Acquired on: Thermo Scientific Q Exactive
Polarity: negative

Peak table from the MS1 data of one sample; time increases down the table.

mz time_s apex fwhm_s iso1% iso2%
114.936 66 5.5e4 4 - -
117.004 66 4.2e4 3 - -
114.936 69 4.9e4 5 - -
114.936 73 4.9e4 6 - -
120.987 74 5.7e4 30 - -
116.032 74 3.9e4 22 - -
136.016 75 5.9e4 4 - -
91.030 75 3.9e4 3 - -
117.004 76 4.4e4 11 - -
151.061 77 1.5e5 41 - -
120.988 77 4.2e4 7 - -
165.078 78 8.1e4 4 - -
91.030 79 4.4e4 18 - -
114.936 81 4.5e4 21 - -
136.016 82 5.6e4 40 - -
121.072 82 5.3e4 12 - -
94.951 85 6.6e4 22 - -
117.004 89 4.5e4 24 - -
121.072 93 5.3e4 9 - -
130.135 93 4.6e4 11 - -
91.030 104 4.5e4 6 - -
120.987 105 4.6e4 27 - -
91.030 108 4.1e4 4 - -
105.960 113 1.4e5 9 - -
489.278 113 2.3e5 8 28 -
433.141 113 8.5e4 9 29 -
145.050 113 4.0e4 11 - -
239.997 114 8.7e4 12 - -
217.976 115 1.1e5 8 - -
98.956 115 5.5e4 10 - -
473.282 117 1.3e5 9 34 -
187.007 118 1.4e5 9 - -
218.979 118 1.3e5 9 - -
200.986 118 8.6e4 10 - -
212.002 118 7.2e4 11 - -
215.997 118 6.8e4 11 - -
315.137 120 4.6e5 8 14 -
297.153 120 3.9e5 13 18 5
158.987 120 4.7e4 9 - -
283.111 120 8.7e4 8 - -
229.959 122 7.2e4 9 - -
230.997 122 8.7e4 9 - -
188.002 122 6.0e4 9 - -
230.013 123 1.6e5 9 - -
243.992 124 1.2e5 15 - -
216.034 125 1.5e5 8 - -
239.013 126 1.3e5 8 - -
259.969 126 5.7e4 11 - -
94.951 127 4.3e4 15 - -
217.018 127 7.8e4 9 - -
91.030 127 4.6e4 29 - -
203.002 128 1.1e5 12 - -
126.953 129 2.1e5 10 - -
255.088 129 4.8e4 6 - -
497.167 130 9.5e4 6 26 -
249.078 130 5.0e4 5 - -
95.011 130 4.3e4 4 - -
207.012 130 4.1e4 8 - -
241.072 131 8.1e4 5 31 -
82.954 132 1.2e5 8 - -
84.951 133 5.5e4 8 - -
769.503 134 1.2e5 7 51 17
160.914 135 4.9e4 7 - -
367.358 135 1.6e5 7 23 -
365.342 135 8.7e4 6 25 -
208.976 135 3.9e4 6 - -
339.327 136 1.3e5 7 18 -
353.343 136 6.7e4 7 - -
331.264 136 4.2e4 5 - -
107.036 136 4.2e4 43 - -
200.986 137 8.6e4 19 - -
337.311 137 5.3e4 6 - -
150.056 138 1.6e5 11 - -
297.280 138 1.6e5 7 17 -
305.249 138 1.5e5 6 - -
329.249 138 1.5e5 5 26 -
309.280 138 1.3e5 5 23 -
136.892 138 6.4e4 26 - -
122.061 138 4.1e4 8 - -
165.041 138 1.7e5 3 - -
168.066 138 1.4e5 8 - -
343.285 139 2.8e5 6 21 10
567.536 139 9.9e4 5 41 -
269.140 139 8.2e4 6 - -
357.938 139 6.9e4 11 - -
112.972 139 5.3e4 8 - -
95.010 139 5.0e4 6 - -
295.264 139 4.1e4 5 - -
339.927 139 1.3e5 14 - -
379.252 139 1.1e5 6 - -
267.233 139 8.0e4 7 - -
451.151 139 5.3e4 8 - -
333.001 139 5.0e4 5 - -
249.023 139 5.0e4 2 - -
329.270 139 4.9e4 5 - -
338.931 139 3.9e4 12 - -
313.931 139 3.9e4 72 - -
307.264 140 8.4e4 6 - -
256.366 140 7.3e4 7 - -
124.984 140 4.8e4 13 - -
539.504 141 1.6e5 4 33 -
177.997 141 1.1e5 5 - -
101.981 141 5.9e4 17 - -
243.899 141 5.4e4 14 - -
253.217 141 4.6e5 6 18 -
287.612 141 1.5e5 5 22 -
915.599 141 1.4e5 8 66 22
351.221 141 1.3e5 5 - -
107.050 141 1.3e5 6 - -
288.619 141 1.2e5 6 28 -
138.056 141 1.1e5 8 - -
256.369 141 7.6e4 4 - -
277.217 141 7.0e4 5 - -
221.987 141 6.1e4 4 - -
337.236 141 5.6e4 5 - -
247.899 141 5.0e4 10 - -
182.046 142 3.3e5 7 9 -
447.134 142 2.4e5 5 24 -
529.462 142 1.8e5 9 36 -
511.473 142 9.3e4 4 39 -
773.588 142 9.1e4 8 66 -
248.093 142 6.4e4 4 - -
703.552 142 5.5e4 10 - -
239.202 142 5.3e4 10 - -
106.041 142 4.0e5 3 - -
679.318 142 7.5e4 7 51 -
805.577 142 5.9e4 5 56 -
151.061 142 5.5e4 16 - -
975.619 142 5.4e4 8 74 -
699.521 142 5.1e4 9 57 -
171.012 142 5.0e4 8 - -
301.217 143 2.8e5 9 18 -
599.489 143 1.9e5 8 37 -
275.046 143 1.5e5 7 - -
651.521 143 7.3e4 8 48 -
675.521 143 6.3e4 8 36 -
621.474 143 4.9e4 8 - -
653.537 143 4.7e4 8 - -
307.134 143 4.2e4 5 - -
163.040 143 4.2e5 7 10 -
214.108 143 1.4e5 6 - -
629.527 143 1.1e5 8 - -
277.181 143 9.4e4 5 - -
122.024 143 6.4e4 13 - -
225.186 143 4.6e4 9 - -
126.936 143 4.4e4 5 - -
91.055 143 3.9e4 5 - -
669.531 143 3.9e4 8 - -
154.014 144 2.7e5 9 - -
149.024 144 2.1e5 9 - -
697.292 144 1.1e5 8 - -
220.147 144 7.0e4 11 - -
313.239 144 5.8e4 7 - -
171.056 144 4.2e4 5 - -
251.013 145 1.2e5 8 - -
236.105 145 4.7e4 4 - -
145.051 145 4.3e4 33 - -
293.176 145 2.9e5 5 16 -
701.557 145 9.0e4 8 46 -
107.036 145 4.5e4 4 - -
655.552 146 4.3e5 8 37 9
697.318 146 1.3e5 7 - -
585.329 146 1.1e5 7 40 -
253.123 146 8.4e4 5 - -
683.583 146 5.5e4 10 47 -
473.400 146 4.2e4 7 - -
343.899 146 3.9e4 43 - -
655.422 147 3.8e5 10 40 10
715.443 147 5.4e4 5 51 -
729.589 147 4.1e4 7 - -
233.155 147 3.5e5 9 14 -
444.250 147 5.3e4 7 - -
305.024 148 1.0e5 8 - -
296.617 148 1.0e5 7 29 -
90.019 148 8.8e4 13 - -
269.212 148 3.9e5 6 17 -
295.228 148 6.4e4 7 - -
91.030 148 4.8e4 13 - -
390.240 148 4.1e4 6 - -
221.082 149 2.7e5 6 14 -
265.181 149 1.0e5 5 - -
291.197 149 5.8e4 7 - -
188.951 150 1.8e5 6 - -
190.949 150 1.3e5 5 - -
127.004 150 1.2e5 7 - -
343.170 150 1.1e5 5 27 -
120.045 150 8.7e4 4 - -
396.349 150 8.3e4 5 - -
293.212 150 4.2e4 7 - -
247.170 150 4.1e4 3 - -
113.024 150 3.0e5 7 - -
164.035 150 1.8e5 5 - -
283.418 150 1.2e5 2 - -
383.208 150 1.1e5 5 - -
99.926 150 5.5e4 11 - -
142.020 150 5.4e4 58 - -
121.072 150 4.1e4 29 - -
443.247 151 3.1e5 8 - -
149.009 151 2.0e5 9 - -
96.960 151 1.9e5 10 - -
91.022 151 1.7e5 5 - -
99.009 151 1.6e5 5 - -
200.093 151 1.5e5 6 - -
365.118 151 1.4e5 3 - -
221.155 151 9.4e4 8 - -
166.040 151 9.0e4 8 - -
191.108 151 9.0e4 11 - -
242.176 151 8.1e4 6 - -
167.037 151 7.8e4 8 - -
687.412 151 6.8e4 7 - -
95.010 151 6.3e4 13 - -
210.931 151 5.5e4 6 - -
698.286 151 5.5e4 11 - -
151.948 151 4.8e4 6 - -
420.250 151 4.0e5 4 - -
473.384 151 3.8e5 7 - -
314.078 151 2.5e5 3 - -
487.363 151 2.2e5 3 - -
436.245 151 2.1e5 6 - -
140.919 151 2.1e5 6 - -
299.259 151 1.9e5 6 16 -
298.943 151 1.9e5 8 - -
215.119 151 1.8e5 3 - -
248.093 151 1.1e5 3 - -
371.066 151 9.5e4 6 - -
255.197 151 7.2e4 3 - -
93.001 151 6.6e4 3 - -
428.113 151 6.2e4 2 - -
95.952 151 6.1e4 3 - -
179.035 152 4.2e5 4 - -
105.989 152 3.0e5 47 - -
501.416 152 2.9e5 6 25 -
142.917 152 2.6e5 3 - -
418.057 152 2.3e5 2 - -
792.575 152 2.1e5 2 - -
498.274 152 1.9e5 4 - -
137.986 152 1.4e5 5 - -
147.012 152 1.4e5 6 - -
613.541 152 1.4e5 6 38 -
515.204 152 1.2e5 2 - -
374.476 152 1.0e5 5 - -
479.338 152 9.1e4 3 - -
448.328 152 9.0e4 4 - -
215.015 152 8.4e4 4 - -
706.636 152 8.3e4 7 - -
87.003 152 4.7e4 36 - -
467.244 152 3.3e5 4 47 -
400.306 152 2.3e5 8 - -
211.134 152 2.3e5 5 - -
539.251 152 1.7e5 4 - -
254.882 152 1.7e5 7 - -
373.045 152 1.7e5 5 - -
267.090 152 1.6e5 3 - -
218.896 152 1.2e5 3 - -
434.554 152 8.7e4 2 - -
283.111 153 4.0e5 8 - -
404.301 153 3.7e5 7 - -
431.337 153 3.0e5 8 - -
421.309 153 1.8e5 7 - -
474.387 153 1.6e5 3 - -
402.294 153 1.5e5 4 - -
180.827 153 1.4e5 3 - -
184.823 153 1.2e5 6 - -
401.310 153 1.1e5 2 - -
110.958 153 3.5e5 11 - -
240.059 153 2.8e5 7 - -
457.226 153 2.7e5 6 - -
78.896 153 2.4e5 8 - -
127.004 153 1.7e5 4 - -
309.174 153 1.4e5 3 - -
374.012 153 1.3e5 3 - -
253.144 153 1.2e5 3 - -
257.236 153 7.3e4 3 - -
779.548 153 7.1e4 3 - -
165.894 154 3.8e5 7 - -
715.609 154 3.3e5 6 57 -
496.239 154 2.1e5 3 - -
156.991 154 1.4e5 4 - -
237.149 154 1.3e5 11 - -
393.029 154 7.1e4 4 - -
181.992 154 4.8e4 9 - -
372.275 155 4.1e5 6 - -
163.896 155 3.7e5 7 - -
100.737 155 3.2e5 8 - -
182.825 155 3.1e5 4 - -
224.028 155 2.5e5 4 - -
747.599 155 1.9e5 2 - -
377.274 155 1.9e5 6 - -
669.163 155 1.8e5 4 - -
764.543 155 1.4e5 4 - -
100.856 155 7.0e4 7 - -
339.327 155 6.6e4 8 - -
122.022 155 6.6e4 3 - -
94.083 155 6.4e4 7 - -
271.228 155 2.4e5 5 - -
722.598 155 2.0e5 5 - -
293.179 155 1.9e5 11 - -
130.060 155 1.6e5 3 - -
415.306 155 1.6e5 3 - -
393.527 155 6.7e4 5 - -
376.271 156 4.6e5 7 - -
373.260 156 4.1e5 8 - -
333.091 156 3.6e5 4 - -
421.227 156 3.1e5 12 - -
791.552 156 1.6e5 4 - -
97.450 156 1.6e5 7 - -
660.550 156 1.5e5 7 - -
228.205 156 1.4e5 8 - -
100.869 156 7.8e4 7 - -
432.341 156 7.3e4 7 - -
763.521 156 6.4e4 4 - -
77.934 156 4.7e4 5 - -
214.108 156 4.6e5 6 - -
429.195 156 4.0e5 9 - -
297.047 156 2.3e5 6 - -
269.249 156 2.0e5 10 - -
249.052 156 1.6e5 4 - -
407.257 156 1.5e5 5 - -
119.947 156 1.5e5 3 - -
453.204 156 1.2e5 6 - -
84.009 156 7.9e4 10 - -
297.244 157 4.4e5 8 23 -
298.943 157 2.9e5 2 - -
413.197 157 2.7e5 5 - -
192.049 157 2.4e5 4 - -
417.421 157 1.4e5 11 - -
100.985 157 1.3e5 9 - -
659.546 157 3.5e5 7 - -
512.268 157 1.6e5 6 - -
311.223 157 1.2e5 3 - -
257.237 157 9.8e4 2 - -
390.206 157 8.3e4 7 - -
180.827 157 6.1e4 4 - -
138.092 157 5.8e4 4 - -
201.103 157 3.9e4 4 - -
76.970 158 4.6e5 3 - -
255.365 158 3.3e5 7 - -
371.281 158 2.2e5 6 - -
130.066 158 1.7e5 3 - -
133.992 158 1.4e5 8 - -
430.196 158 1.4e5 5 - -
279.124 158 1.1e5 6 - -
156.103 158 5.7e4 9 - -
80.012 158 5.1e4 11 - -
130.944 159 2.1e5 16 - -
118.030 159 1.6e5 10 - -
393.303 159 1.3e5 2 - -
451.306 159 1.0e5 3 - -
199.007 159 9.9e4 3 - -
176.072 159 8.9e4 5 - -
524.269 159 4.2e4 3 - -
163.076 159 3.7e5 6 - -
363.266 159 1.9e5 7 - -
461.348 159 1.8e5 6 - -
377.281 159 1.7e5 7 - -
122.022 159 9.5e4 3 - -
449.173 159 9.1e4 5 - -
266.151 159 7.4e4 5 - -
298.156 159 5.2e4 18 - -
202.051 160 4.6e5 6 - -
333.229 160 2.8e5 4 - -
144.045 160 2.6e5 2 - -
470.243 160 2.6e5 8 - -
511.220 160 2.3e5 7 - -
403.270 160 2.2e5 6 - -
299.259 160 1.8e5 5 - -
145.087 160 1.8e5 6 - -
211.134 160 1.7e5 4 - -
203.082 160 1.5e5 6 - -
213.150 160 1.4e5 5 - -
185.118 160 1.2e5 16 - -
347.244 160 1.2e5 3 - -
340.203 160 1.2e5 5 - -
137.024 160 9.9e4 13 - -
212.129 160 9.7e4 3 - -
168.981 160 9.7e4 5 - -
224.056 160 9.1e4 4 - -
436.245 160 8.6e4 6 - -
215.015 160 7.7e4 13 - -
120.045 160 7.6e4 2 - -
141.056 160 4.1e4 65 - -
132.082 160 1.3e5 7 - -
373.296 160 1.2e5 5 - -
443.223 160 1.1e5 6 - -
489.170 160 1.1e5 6 - -
99.045 160 1.1e5 7 - -
309.101 160 1.1e5 5 - -
349.202 160 1.0e5 6 - -
487.173 160 9.4e4 5 - -
459.333 160 9.0e4 5 - -
145.050 160 8.8e4 5 - -
155.108 160 8.7e4 52 - -
436.291 160 8.5e4 4 - -
180.030 160 6.7e4 10 - -
299.026 160 6.6e4 5 - -
227.129 160 6.1e4 12 - -
95.010 160 4.2e4 7 - -
132.045 161 1.3e5 5 - -
213.015 161 1.0e5 10 - -
283.113 161 1.0e5 5 - -
